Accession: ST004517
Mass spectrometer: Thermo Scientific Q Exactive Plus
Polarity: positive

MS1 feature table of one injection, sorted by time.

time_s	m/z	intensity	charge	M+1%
848	485.3546	1.1e6	2	49
848	774.5555	6.3e5	-	-
849	649.4485	3.8e6	1	37
849	200.2006	1.5e6	1	14
849	627.4670	1.1e6	1	40
850	500.3210	3.9e6	1	26
850	394.3159	2.2e6	1	22
850	505.2763	2.2e6	1	30
850	730.5300	1.5e6	1	36
850	399.2713	1.5e6	1	29
850	463.3420	1.3e6	2	44
850	270.2425	9.3e5	-	-
850	336.2741	8.8e5	-	-
850	242.2476	5.6e5	-	-
851	583.4408	2.5e6	1	39
851	614.4464	1.4e6	1	34
851	689.4917	6.0e5	2	61
851	438.3421	3.2e6	1	29
851	482.3681	2.8e6	1	30
851	686.5037	2.7e6	1	41
851	441.3292	1.7e6	2	50
851	443.2973	1.1e6	1	22
851	744.5093	1.1e6	1	42
851	667.4784	7.7e5	-	-
851	427.3567	6.7e5	-	-
851	487.3221	6.0e5	-	-
852	182.9850	3.0e6	-	-
852	139.9877	1.7e6	-	-
852	820.5973	1.3e6	1	42
852	445.3668	9.6e5	-	-
852	184.9854	9.2e5	-	-
852	542.3895	6.5e5	2	55
852	564.4030	5.8e5	2	78
852	97.9686	5.1e5	-	-
853	453.8392	2.3e6	2	55
853	570.4203	2.3e6	1	28
853	113.9635	1.9e6	-	-
853	464.8303	1.7e6	1	15
853	816.5656	1.2e6	1	36
853	141.9584	1.2e6	-	-
853	623.4524	1.1e6	2	63
853	645.4657	9.3e5	2	74
853	470.3500	9.2e5	-	-
853	142.1589	8.0e5	-	-
853	205.0170	7.5e5	-	-
853	419.3162	7.3e5	-	-
853	577.3705	7.2e5	-	-
853	138.9951	6.2e5	-	-
853	690.4395	5.5e5	-	-
853	136.0214	5.0e5	-	-
854	776.5714	2.4e6	1	43
854	906.6704	2.2e6	1	52
854	450.3786	2.0e6	-	-
854	540.4458	2.0e6	1	37
854	445.3263	7.3e5	2	58
854	667.9793	6.5e5	-	-
854	652.4551	5.9e5	2	42
855	111.0201	4.4e6	-	-
855	533.3437	5.7e5	-	-
855	122.0963	5.3e5	-	-
855	732.5454	3.8e6	1	41
855	526.3942	2.2e6	1	36
855	448.3372	8.5e5	-	-
855	602.3881	8.4e5	-	-
855	465.3321	8.0e5	2	31
855	630.4413	5.4e5	2	65
855	603.4080	4.7e5	-	-
856	269.2472	3.8e6	-	-
856	496.4197	3.8e6	1	30
856	280.2632	3.3e6	1	20
856	601.4391	1.1e6	1	25
856	85.1001	1.1e6	-	-
856	466.3283	7.5e5	-	-
856	471.3279	7.2e5	-	-
856	489.3175	6.5e5	-	-
856	536.3878	6.1e5	-	-
857	328.2842	1.8e6	-	-
857	579.4259	1.2e6	1	37
857	693.4750	1.1e6	-	-
857	558.3629	9.3e5	-	-
857	85.1016	6.0e5	-	-
858	452.3938	3.8e6	1	29
858	788.5352	2.3e6	1	46
858	649.4485	1.8e6	1	23
858	658.4727	1.2e6	-	-
858	832.5968	7.8e5	1	48
858	369.3473	3.1e6	1	22
858	482.3680	2.8e6	-	-
858	605.4224	2.2e6	1	33
858	790.5875	1.2e6	1	48
858	514.3760	1.0e6	2	60
858	834.6126	9.4e5	1	39
858	601.9400	7.7e5	-	-
858	391.3291	7.2e5	-	-
858	608.4288	5.8e5	-	-
858	586.4149	5.8e5	2	68
858	904.6555	5.6e5	1	60
859	614.4465	2.0e6	-	-
859	408.3679	1.8e6	1	24
859	515.3550	1.6e6	-	-
